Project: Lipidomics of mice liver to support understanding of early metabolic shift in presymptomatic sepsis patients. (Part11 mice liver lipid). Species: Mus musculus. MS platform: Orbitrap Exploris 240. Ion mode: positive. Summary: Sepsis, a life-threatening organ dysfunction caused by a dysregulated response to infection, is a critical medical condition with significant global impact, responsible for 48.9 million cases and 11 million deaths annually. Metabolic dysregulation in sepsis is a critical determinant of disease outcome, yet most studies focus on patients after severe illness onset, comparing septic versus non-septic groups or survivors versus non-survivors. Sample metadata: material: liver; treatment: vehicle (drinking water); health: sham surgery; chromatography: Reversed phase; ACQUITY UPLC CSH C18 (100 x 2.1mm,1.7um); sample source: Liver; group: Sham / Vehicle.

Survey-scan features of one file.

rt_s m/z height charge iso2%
267 1029.227 4.8e5 - -
267 926.249 4.3e5 1 71
268 580.228 2.9e6 1 33
268 573.126 3.7e5 1 46
269 431.068 5.6e5 1 32
269 422.399 6.0e5 1 -
270 801.552 3.6e6 1 16
270 822.481 3.3e6 1 20
270 829.584 1.7e6 1 16
271 714.249 9.5e5 1 38
271 843.601 5.2e5 1 -
271 852.555 5.8e5 1 -
272 376.313 1.4e6 2 -
273 751.619 1.1e6 1 -
273 613.111 8.8e5 - -
273 1028.227 5.3e5 - -
273 1000.194 4.5e5 1 93
273 626.180 4.2e5 - -
273 281.052 4.2e5 - -
273 373.081 3.6e5 - -
273 817.611 3.3e5 - -
273 202.078 2.9e6 1 -
273 299.062 2.3e6 1 13
273 297.082 1.3e6 1 18
273 654.210 1.0e6 - -
273 655.211 7.7e5 1 -
273 836.200 7.3e5 1 73
273 203.086 7.2e5 - -
273 633.092 6.4e5 1 42
273 356.070 5.4e5 - -
273 638.179 5.0e5 1 -
273 627.181 3.4e5 - -
274 896.166 3.5e5 1 -
275 834.274 4.2e5 1 56
275 658.440 3.4e5 - -
275 778.539 3.7e5 1 -
276 554.442 1.5e6 1 -
276 778.210 7.8e5 1 56
277 799.140 4.8e5 1 57
277 802.537 3.0e5 - -
277 806.243 1.4e6 1 59
277 743.174 1.2e6 1 60
277 783.166 8.3e5 1 59
277 490.232 6.8e5 1 21
277 653.124 5.8e5 1 48
278 820.259 4.1e5 1 61
281 580.228 2.2e6 1 -
283 447.118 3.8e6 - -
283 801.159 2.9e6 1 -
283 828.554 2.5e6 - -
284 223.064 4.3e6 - -
284 297.082 3.5e6 - -
284 802.246 3.1e6 - -
284 281.051 2.6e6 - -
284 761.210 2.2e6 - -
284 227.022 2.1e6 - -
284 820.238 1.8e6 - -
285 268.978 4.2e6 - -
286 837.292 4.1e6 - -
286 285.010 4.0e6 - -
286 430.089 4.0e6 - -
286 817.259 3.7e6 - -
286 746.191 3.5e6 - -
286 227.450 3.3e6 - -
286 810.261 3.4e6 - -
286 308.026 1.8e6 - -
288 778.537 1.7e6 - -
288 698.499 1.5e6 - -
290 828.553 1.8e6 - -
290 628.195 1.1e6 - -
290 838.559 1.4e6 1 -
290 912.197 1.4e6 1 78
290 613.164 9.5e5 - -
290 614.162 7.5e5 1 -
290 282.905 4.3e5 - -
291 573.126 1.5e6 - -
291 580.228 1.2e6 1 -
291 376.313 9.3e5 2 -
291 557.152 7.9e5 - -
291 575.124 4.2e5 - -
291 228.105 3.6e5 - -
292 751.619 1.2e6 1 -
292 829.556 8.8e5 - -
294 818.239 1.8e6 1 60
295 783.109 4.0e6 1 60
295 788.196 1.0e6 1 -
295 764.269 5.4e5 - -
295 703.214 2.7e6 - -
295 804.226 1.8e6 - -
295 805.227 1.6e6 1 35
295 767.135 5.6e5 1 74
295 610.184 3.1e5 - -
296 730.244 7.4e5 1 40
297 803.162 4.9e5 1 -
297 707.170 3.0e5 - -
297 802.162 5.9e5 - -
297 727.143 3.5e5 1 -
298 754.538 2.0e6 1 14
298 645.476 5.4e5 2 -
299 624.254 1.1e6 1 38
299 596.223 5.9e5 1 -
299 579.196 3.2e5 1 37
300 568.457 2.9e6 1 12
300 503.108 2.2e6 1 29
300 686.182 9.4e5 1 47
300 595.136 3.1e5 - -
301 878.569 2.9e6 1 16
301 864.231 1.2e6 - -
302 786.507 9.1e5 1 17
302 896.166 3.6e5 1 67
303 818.242 9.7e5 1 74
304 912.197 5.0e5 1 72
305 822.146 9.1e5 1 56
305 469.365 4.0e5 - -
305 850.176 3.8e5 1 62
305 857.129 3.3e5 1 74
305 940.227 3.1e5 1 73
305 972.164 1.4e6 1 87
305 566.213 1.4e6 1 37
305 865.232 9.2e5 1 41
305 1000.195 4.6e5 1 83
306 429.373 7.9e5 1 9
306 1028.227 4.0e5 1 88
306 852.230 3.3e5 - -
307 736.491 3.6e5 1 -
307 590.481 3.0e5 1 -
309 577.217 3.5e5 1 36
309 535.170 2.6e6 1 34
309 552.197 1.6e6 1 33
309 517.159 4.3e5 1 31
310 900.559 4.7e5 1 27
311 926.249 2.1e6 1 77
311 788.544 5.2e5 1 -
314 707.112 7.6e5 - -
314 714.214 1.7e6 1 56
314 708.112 6.5e5 - -
314 728.229 5.9e5 1 -
314 709.110 4.9e5 1 -
315 738.304 1.8e6 1 40
315 802.536 7.3e5 1 -
316 667.177 4.2e5 1 -
316 747.152 1.0e6 1 26
317 818.242 4.6e6 1 64
317 745.154 1.4e6 - -
317 746.153 1.1e6 - -
317 764.270 3.7e5 - -
317 829.107 3.6e5 1 -
317 764.107 3.2e5 - -
318 788.196 1.8e6 1 -
318 673.168 9.2e5 - -
318 674.165 7.4e5 1 18
318 615.198 6.7e5 1 -
318 778.197 4.5e5 1 -
318 732.244 3.9e5 - -
318 612.200 4.0e6 1 40
318 704.212 2.2e6 1 -
318 701.559 4.4e5 1 -
319 790.558 5.4e5 - -
320 808.512 2.3e6 1 14
320 462.147 1.1e6 1 24
320 830.493 3.1e5 - -
320 826.535 1.1e6 1 -
322 730.246 8.4e5 - -
322 731.245 7.0e5 - -
322 876.550 4.3e5 1 -
322 762.507 1.2e6 - -
324 926.250 1.3e6 1 71
324 684.256 7.8e5 - -
324 711.268 5.8e5 - -
324 684.454 4.4e5 - -
324 940.229 3.6e6 1 79
324 726.305 2.0e6 1 46
324 968.260 1.7e6 - -
324 805.266 1.6e6 1 31
324 804.266 1.6e6 - -
324 671.183 1.6e6 - -
324 672.179 1.2e6 1 -
324 577.126 1.1e6 1 37
324 832.295 9.9e5 - -
324 697.255 8.1e5 - -
324 299.062 7.6e5 1 -
324 685.259 6.5e5 1 -
324 268.978 6.2e5 - -
324 763.510 6.2e5 - -
324 696.256 4.9e5 - -
324 799.160 4.6e5 - -
324 818.282 4.5e5 1 80
324 917.149 4.2e5 1 98
325 355.070 3.4e6 1 16
325 712.291 2.5e6 1 49
325 969.260 1.8e6 1 55
325 371.101 1.7e6 1 33
325 445.120 1.5e6 1 29
325 691.172 1.4e6 1 46
325 203.086 8.8e5 - -
325 954.240 8.6e5 1 79
325 933.126 7.6e5 1 98
325 1000.267 6.0e5 - -
325 746.259 4.3e5 - -
325 285.010 3.3e5 - -
